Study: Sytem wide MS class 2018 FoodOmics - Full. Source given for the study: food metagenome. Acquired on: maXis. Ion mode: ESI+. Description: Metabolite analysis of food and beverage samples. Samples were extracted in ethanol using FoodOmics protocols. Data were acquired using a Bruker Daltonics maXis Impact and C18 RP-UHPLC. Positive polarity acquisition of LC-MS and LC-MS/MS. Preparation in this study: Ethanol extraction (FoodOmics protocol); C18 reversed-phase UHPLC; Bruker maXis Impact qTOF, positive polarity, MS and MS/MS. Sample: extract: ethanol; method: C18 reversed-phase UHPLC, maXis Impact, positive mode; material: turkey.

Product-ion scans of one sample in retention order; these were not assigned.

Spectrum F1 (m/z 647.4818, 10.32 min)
| m/z | rel. int. |
|---|---|
| 335.212 | 5 |
| 336.227 | 3 |
| 337.229 | 3 |
| 371.344 | 3 |
| 391.246 | 3 |
| 407.249 | 4 |
| 421.260 | 5 |
| 438.224 | 3 |
| 507.439 | 3 |
| 562.442 | 3 |
| 606.412 | 4 |
| 644.438 | 3 |
| 645.466 | 17 |
| 647.481 | 100 |

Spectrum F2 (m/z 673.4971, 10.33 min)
| m/z | rel. int. |
|---|---|
| 109.099 | 2 |
| 184.072 | 73 |
| 185.074 | 3 |
| 335.215 | 9 |
| 337.235 | 6 |
| 338.234 | 2 |
| 391.240 | 3 |
| 393.258 | 5 |
| 397.359 | 2 |
| 533.453 | 26 |
| 534.461 | 9 |
| 583.394 | 3 |
| 588.454 | 3 |
| 603.453 | 4 |
| 606.411 | 8 |
| 607.411 | 5 |
| 641.442 | 4 |
| 670.450 | 2 |
| 671.478 | 20 |
| 673.498 | 100 |

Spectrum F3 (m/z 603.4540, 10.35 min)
| m/z | rel. int. |
|---|---|
| 263.158 | 6 |
| 265.174 | 4 |
| 319.222 | 7 |
| 320.224 | 8 |
| 321.220 | 3 |
| 334.241 | 7 |
| 352.252 | 4 |
| 557.497 | 13 |
| 558.504 | 6 |
| 600.456 | 24 |
| 601.440 | 100 |
| 603.453 | 59 |

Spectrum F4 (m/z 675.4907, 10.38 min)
| m/z | rel. int. |
|---|---|
| 128.030 | 2 |
| 184.072 | 13 |
| 185.075 | 1 |
| 335.216 | 2 |
| 337.231 | 1 |
| 346.234 | 1 |
| 371.269 | 1 |
| 391.239 | 1 |
| 415.253 | 1 |
| 433.265 | 11 |
| 434.268 | 3 |
| 506.452 | 1 |
| 533.453 | 3 |
| 534.458 | 1 |
| 542.448 | 1 |
| 570.443 | 1 |
| 588.456 | 10 |
| 589.458 | 3 |
| 590.462 | 1 |
| 606.408 | 2 |
| 613.492 | 1 |
| 657.480 | 3 |
| 658.477 | 1 |
| 672.488 | 1 |
| 673.495 | 20 |
| 675.489 | 100 |

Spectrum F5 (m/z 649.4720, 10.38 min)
| m/z | rel. int. |
|---|---|
| 95.085 | 11 |
| 106.051 | 13 |
| 116.034 | 13 |
| 145.060 | 51 |
| 149.129 | 14 |
| 163.071 | 11 |
| 231.210 | 18 |
| 249.216 | 24 |
| 254.247 | 8 |
| 261.219 | 16 |
| 278.246 | 62 |
| 296.253 | 19 |
| 306.240 | 72 |
| 317.206 | 13 |
| 319.226 | 10 |
| 324.249 | 31 |
| 337.273 | 20 |
| 373.235 | 13 |
| 375.255 | 10 |
| 393.269 | 8 |
| 411.286 | 21 |
| 438.224 | 10 |
| 507.442 | 8 |
| 606.410 | 14 |
| 646.462 | 12 |
| 647.474 | 42 |
| 647.540 | 9 |
| 649.473 | 100 |

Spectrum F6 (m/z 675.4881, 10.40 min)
| m/z | rel. int. |
|---|---|
| 124.997 | 1 |
| 128.031 | 3 |
| 184.072 | 20 |
| 185.075 | 1 |
| 346.233 | 2 |
| 433.264 | 12 |
| 434.267 | 4 |
| 435.273 | 1 |
| 506.450 | 1 |
| 533.451 | 3 |
| 534.460 | 2 |
| 570.443 | 1 |
| 588.455 | 9 |
| 589.459 | 4 |
| 590.467 | 1 |
| 606.408 | 3 |
| 607.417 | 1 |
| 613.483 | 1 |
| 657.474 | 3 |
| 658.473 | 1 |
| 672.481 | 1 |
| 673.495 | 10 |
| 675.489 | 100 |

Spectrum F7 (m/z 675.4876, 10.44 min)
| m/z | rel. int. |
|---|---|
| 184.072 | 80 |
| 185.075 | 5 |
| 264.267 | 3 |
| 433.265 | 14 |
| 533.450 | 14 |
| 534.451 | 9 |
| 588.457 | 11 |
| 589.455 | 4 |
| 605.466 | 4 |
| 606.422 | 7 |
| 672.479 | 11 |
| 673.497 | 46 |
| 675.489 | 100 |

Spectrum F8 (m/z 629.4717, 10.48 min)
| m/z | rel. int. |
|---|---|
| 115.088 | 2 |
| 277.215 | 1 |
| 291.193 | 1 |
| 292.196 | 1 |
| 293.208 | 5 |
| 294.210 | 1 |
| 317.206 | 2 |
| 337.268 | 3 |
| 347.222 | 2 |
| 349.233 | 3 |
| 374.234 | 1 |
| 385.307 | 1 |
| 389.299 | 1 |
| 613.475 | 1 |
| 626.432 | 1 |
| 627.455 | 16 |
| 627.527 | 4 |
| 629.471 | 100 |

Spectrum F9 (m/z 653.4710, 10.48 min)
| m/z | rel. int. |
|---|---|
| 120.964 | 1 |
| 264.270 | 1 |
| 317.206 | 6 |
| 318.213 | 2 |
| 319.222 | 1 |
| 337.272 | 1 |
| 373.230 | 3 |
| 650.436 | 9 |
| 651.440 | 5 |
| 651.505 | 2 |
| 653.471 | 100 |

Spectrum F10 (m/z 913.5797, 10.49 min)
| m/z | rel. int. |
|---|---|
| 550.487 | 2 |
| 631.320 | 4 |
| 632.334 | 2 |
| 685.382 | 1 |
| 706.429 | 5 |
| 707.446 | 3 |
| 744.454 | 2 |
| 745.440 | 1 |
| 751.540 | 2 |
| 911.654 | 1 |
| 913.581 | 100 |

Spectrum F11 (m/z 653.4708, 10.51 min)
| m/z | rel. int. |
|---|---|
| 216.911 | 1 |
| 317.207 | 11 |
| 318.209 | 1 |
| 319.224 | 2 |
| 337.268 | 2 |
| 338.272 | 2 |
| 373.227 | 4 |
| 374.246 | 2 |
| 377.266 | 1 |
| 509.450 | 2 |
| 650.436 | 8 |
| 651.440 | 4 |
| 653.472 | 100 |

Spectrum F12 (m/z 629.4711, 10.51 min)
| m/z | rel. int. |
|---|---|
| 115.085 | 4 |
| 141.066 | 2 |
| 235.204 | 1 |
| 293.207 | 5 |
| 294.209 | 2 |
| 295.218 | 2 |
| 337.271 | 4 |
| 349.236 | 3 |
| 351.245 | 2 |
| 370.232 | 3 |
| 371.230 | 2 |
| 371.287 | 2 |
| 377.263 | 1 |
| 385.310 | 2 |
| 627.456 | 12 |
| 627.523 | 8 |
| 629.471 | 100 |

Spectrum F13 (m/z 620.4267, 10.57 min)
| m/z | rel. int. |
|---|---|
| 137.066 | 2 |
| 168.002 | 1 |
| 245.939 | 1 |
| 267.943 | 2 |
| 289.934 | 1 |
| 331.953 | 3 |
| 337.269 | 3 |
| 341.207 | 1 |
| 351.961 | 3 |
| 353.959 | 2 |
| 363.295 | 2 |
| 381.312 | 2 |
| 393.965 | 6 |
| 413.971 | 4 |
| 415.971 | 4 |
| 416.957 | 2 |
| 455.983 | 8 |
| 475.990 | 7 |
| 477.987 | 11 |
| 495.994 | 2 |
| 540.004 | 30 |
| 541.001 | 3 |
| 557.409 | 1 |
| 558.017 | 11 |
| 559.019 | 2 |
| 599.505 | 2 |
| 617.438 | 4 |
| 617.504 | 6 |
| 618.451 | 3 |
| 618.523 | 4 |
| 620.427 | 100 |

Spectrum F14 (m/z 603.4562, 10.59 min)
| m/z | rel. int. |
|---|---|
| 291.191 | 8 |
| 319.221 | 5 |
| 347.214 | 2 |
| 557.497 | 2 |
| 600.464 | 3 |
| 601.524 | 56 |
| 603.455 | 100 |

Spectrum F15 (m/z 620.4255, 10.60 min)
| m/z | rel. int. |
|---|---|
| 115.088 | 1 |
| 289.943 | 1 |
| 331.948 | 3 |
| 333.947 | 2 |
| 334.238 | 1 |
| 341.198 | 2 |
| 352.252 | 1 |
| 353.949 | 1 |
| 363.291 | 1 |
| 364.283 | 1 |
| 393.967 | 4 |
| 395.969 | 1 |
| 413.974 | 2 |
| 415.971 | 3 |
| 455.985 | 3 |
| 457.974 | 1 |
| 475.992 | 4 |
| 477.983 | 6 |
| 478.989 | 1 |
| 520.003 | 1 |
| 540.002 | 15 |
| 541.000 | 1 |
| 558.008 | 5 |
| 604.490 | 1 |
| 617.469 | 3 |
| 617.509 | 4 |
| 618.464 | 1 |
| 618.510 | 3 |
| 620.426 | 100 |

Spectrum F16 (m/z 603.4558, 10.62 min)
| m/z | rel. int. |
|---|---|
| 291.191 | 12 |
| 292.193 | 3 |
| 319.222 | 21 |
| 339.290 | 4 |
| 376.229 | 4 |
| 600.458 | 10 |
| 601.381 | 4 |
| 601.479 | 55 |
| 601.524 | 100 |
| 603.460 | 66 |

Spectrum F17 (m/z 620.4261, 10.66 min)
| m/z | rel. int. |
|---|---|
| 115.086 | 1 |
| 331.954 | 1 |
| 334.240 | 1 |
| 341.204 | 1 |
| 363.298 | 1 |
| 391.976 | 1 |
| 393.970 | 1 |
| 413.970 | 1 |
| 415.966 | 1 |
| 455.985 | 1 |
| 457.986 | 1 |
| 475.996 | 2 |
| 477.986 | 2 |
| 540.004 | 7 |
| 541.005 | 1 |
| 558.012 | 3 |
| 617.461 | 1 |
| 617.516 | 2 |
| 618.490 | 1 |
| 618.524 | 1 |
| 620.426 | 100 |

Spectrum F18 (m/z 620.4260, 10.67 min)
| m/z | rel. int. |
|---|---|
| 115.087 | 1 |
| 289.940 | 1 |
| 331.949 | 1 |
| 334.240 | 1 |
| 341.204 | 1 |
| 381.312 | 1 |
| 393.968 | 1 |
| 413.978 | 1 |
| 455.988 | 1 |
| 475.991 | 2 |
| 477.984 | 3 |
| 539.999 | 8 |
| 541.008 | 1 |
| 558.010 | 3 |
| 617.508 | 2 |
| 618.509 | 1 |
| 620.426 | 100 |

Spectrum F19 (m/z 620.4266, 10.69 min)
| m/z | rel. int. |
|---|---|
| 115.087 | 1 |
| 289.939 | 1 |
| 331.952 | 1 |
| 334.240 | 1 |
| 341.206 | 1 |
| 351.958 | 1 |
| 363.297 | 1 |
| 371.965 | 1 |
| 391.972 | 1 |
| 393.967 | 1 |
| 413.973 | 1 |
| 415.971 | 1 |
| 455.983 | 1 |
| 457.975 | 1 |
| 475.989 | 2 |
| 477.988 | 2 |
| 540.004 | 6 |
| 541.006 | 1 |
| 558.013 | 2 |
| 617.469 | 2 |
| 618.500 | 1 |
| 620.426 | 100 |

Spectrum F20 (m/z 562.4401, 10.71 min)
| m/z | rel. int. |
|---|---|
| 279.229 | 5 |
| 282.280 | 4 |
| 320.219 | 6 |
| 467.159 | 5 |
| 559.515 | 43 |
| 560.518 | 19 |
| 562.441 | 100 |

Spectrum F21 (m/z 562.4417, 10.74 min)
| m/z | rel. int. |
|---|---|
| 282.278 | 5 |
| 310.309 | 8 |
| 320.220 | 7 |
| 559.420 | 4 |
| 559.514 | 45 |
| 560.516 | 27 |
| 562.442 | 100 |

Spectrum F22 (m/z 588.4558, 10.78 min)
| m/z | rel. int. |
|---|---|
| 346.233 | 11 |
| 586.416 | 2 |
| 588.458 | 100 |

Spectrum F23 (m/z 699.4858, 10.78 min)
| m/z | rel. int. |
|---|---|
| 150.014 | 2 |
| 287.192 | 5 |
| 288.197 | 2 |
| 369.246 | 3 |
| 395.259 | 2 |
| 427.253 | 12 |
| 428.257 | 4 |
| 457.260 | 6 |
| 458.264 | 4 |
| 554.445 | 5 |
| 555.448 | 2 |
| 559.467 | 4 |
| 560.469 | 3 |
| 612.455 | 2 |
| 629.474 | 5 |
| 631.490 | 2 |
| 637.490 | 2 |
| 638.491 | 2 |
| 652.476 | 2 |
| 669.475 | 51 |
| 670.477 | 21 |
| 671.482 | 3 |
| 697.507 | 3 |
| 699.486 | 100 |

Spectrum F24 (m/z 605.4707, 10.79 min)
| m/z | rel. int. |
|---|---|
| 293.206 | 16 |
| 602.462 | 10 |
| 602.558 | 13 |
| 603.390 | 4 |
| 603.458 | 14 |
| 603.528 | 10 |
| 603.565 | 7 |
| 605.472 | 100 |

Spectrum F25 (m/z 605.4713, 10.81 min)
| m/z | rel. int. |
|---|---|
| 293.207 | 6 |
| 294.216 | 4 |
| 313.270 | 6 |
| 349.240 | 5 |
| 602.446 | 6 |
| 602.558 | 10 |
| 603.458 | 10 |
| 603.538 | 11 |
| 605.471 | 100 |

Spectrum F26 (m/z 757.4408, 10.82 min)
| m/z | rel. int. |
|---|---|
| 184.071 | 17 |
| 620.427 | 100 |
| 621.428 | 31 |
| 622.426 | 11 |
| 635.463 | 11 |
| 669.475 | 8 |
| 670.479 | 5 |
| 699.480 | 24 |
| 700.487 | 17 |
| 701.502 | 4 |

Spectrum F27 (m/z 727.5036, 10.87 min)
| m/z | rel. int. |
|---|---|
| 413.199 | 5 |
| 559.430 | 24 |
| 560.434 | 6 |
| 609.440 | 6 |
| 656.493 | 6 |
| 657.498 | 49 |
| 658.509 | 22 |
| 659.518 | 100 |
| 660.526 | 41 |
| 661.517 | 10 |
| 664.456 | 7 |
| 685.430 | 5 |
| 724.811 | 6 |
| 725.504 | 5 |
| 727.502 | 25 |

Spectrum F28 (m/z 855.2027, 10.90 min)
| m/z | rel. int. |
|---|---|
| 223.062 | 2 |
| 286.004 | 2 |
| 299.059 | 3 |
| 300.057 | 3 |
| 355.070 | 6 |
| 356.064 | 5 |
| 357.064 | 3 |
| 359.025 | 4 |
| 360.023 | 2 |
| 361.024 | 2 |
| 431.091 | 2 |
| 559.436 | 3 |
| 620.423 | 4 |
| 621.426 | 2 |
| 657.500 | 2 |
| 658.512 | 2 |
| 851.603 | 2 |
| 855.201 | 100 |

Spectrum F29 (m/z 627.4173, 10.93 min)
| m/z | rel. int. |
|---|---|
| 90.976 | 6 |
| 115.087 | 11 |
| 293.199 | 6 |
| 313.270 | 20 |
| 319.224 | 54 |
| 320.229 | 6 |
| 364.297 | 7 |
| 375.243 | 9 |
| 558.488 | 9 |
| 559.429 | 100 |
| 560.436 | 38 |
| 561.440 | 8 |
| 585.532 | 9 |
| 624.445 | 8 |
| 624.538 | 6 |
| 625.390 | 6 |

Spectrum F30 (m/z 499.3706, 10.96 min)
| m/z | rel. int. |
|---|---|
| 271.160 | 12 |
| 273.178 | 100 |
| 274.180 | 10 |
| 499.367 | 13 |

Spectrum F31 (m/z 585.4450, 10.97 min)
| m/z | rel. int. |
|---|---|
| 265.250 | 3 |
| 283.261 | 2 |
| 313.269 | 2 |
| 359.253 | 2 |
| 583.467 | 11 |
| 585.446 | 100 |

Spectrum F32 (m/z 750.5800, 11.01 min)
| m/z | rel. int. |
|---|---|
| 184.070 | 2 |
| 750.581 | 100 |

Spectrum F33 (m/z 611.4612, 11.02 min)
| m/z | rel. int. |
|---|---|
| 162.904 | 2 |
| 264.267 | 3 |
| 282.273 | 2 |
| 310.310 | 3 |
| 311.253 | 3 |
| 313.276 | 2 |
| 339.286 | 4 |
| 496.268 | 3 |
| 546.493 | 4 |
| 591.500 | 2 |
| 609.447 | 5 |
| 611.461 | 100 |

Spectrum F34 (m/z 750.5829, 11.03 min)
| m/z | rel. int. |
|---|---|
| 585.444 | 6 |
| 611.466 | 20 |
| 612.467 | 11 |
| 613.457 | 3 |
| 619.342 | 3 |
| 747.568 | 3 |
| 750.580 | 100 |

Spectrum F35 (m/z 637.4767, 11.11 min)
| m/z | rel. int. |
|---|---|
| 264.262 | 1 |
| 283.269 | 2 |
| 311.294 | 1 |
| 634.506 | 5 |
| 635.512 | 1 |
| 637.478 | 100 |

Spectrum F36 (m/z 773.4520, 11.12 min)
| m/z | rel. int. |
|---|---|
| 184.072 | 10 |
| 637.478 | 100 |
| 638.479 | 35 |
| 639.480 | 14 |

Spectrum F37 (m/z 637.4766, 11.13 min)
| m/z | rel. int. |
|---|---|
| 264.265 | 4 |
| 265.267 | 1 |
| 283.260 | 1 |
| 311.289 | 1 |
| 633.512 | 1 |
| 634.506 | 11 |
| 635.433 | 1 |
| 635.516 | 4 |
| 637.475 | 100 |

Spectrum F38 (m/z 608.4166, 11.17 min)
| m/z | rel. int. |
|---|---|
| 115.085 | 9 |
| 351.294 | 8 |
| 352.285 | 3 |
| 369.311 | 5 |
| 370.235 | 24 |
| 371.234 | 2 |
| 605.448 | 3 |
| 608.417 | 100 |

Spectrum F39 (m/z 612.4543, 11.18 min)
| m/z | rel. int. |
|---|---|
| 115.085 | 15 |
| 116.090 | 2 |
| 133.095 | 3 |
| 287.194 | 2 |
| 333.289 | 3 |
| 351.299 | 9 |
| 352.290 | 2 |
| 356.212 | 2 |
| 357.219 | 2 |
| 369.309 | 8 |
| 370.231 | 54 |
| 370.314 | 4 |
| 371.232 | 12 |
| 373.281 | 2 |
| 593.518 | 2 |
| 609.415 | 6 |
| 610.423 | 2 |
| 612.455 | 100 |

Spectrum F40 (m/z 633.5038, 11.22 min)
| m/z | rel. int. |
|---|---|
| 137.066 | 2 |
| 313.274 | 1 |
| 321.236 | 8 |
| 322.239 | 1 |
| 323.253 | 4 |
| 325.209 | 3 |
| 337.272 | 1 |
| 359.257 | 1 |
| 370.229 | 1 |
| 377.262 | 3 |
| 519.433 | 1 |
| 630.476 | 1 |
| 630.559 | 4 |
| 631.487 | 6 |
| 631.556 | 2 |
| 633.502 | 100 |
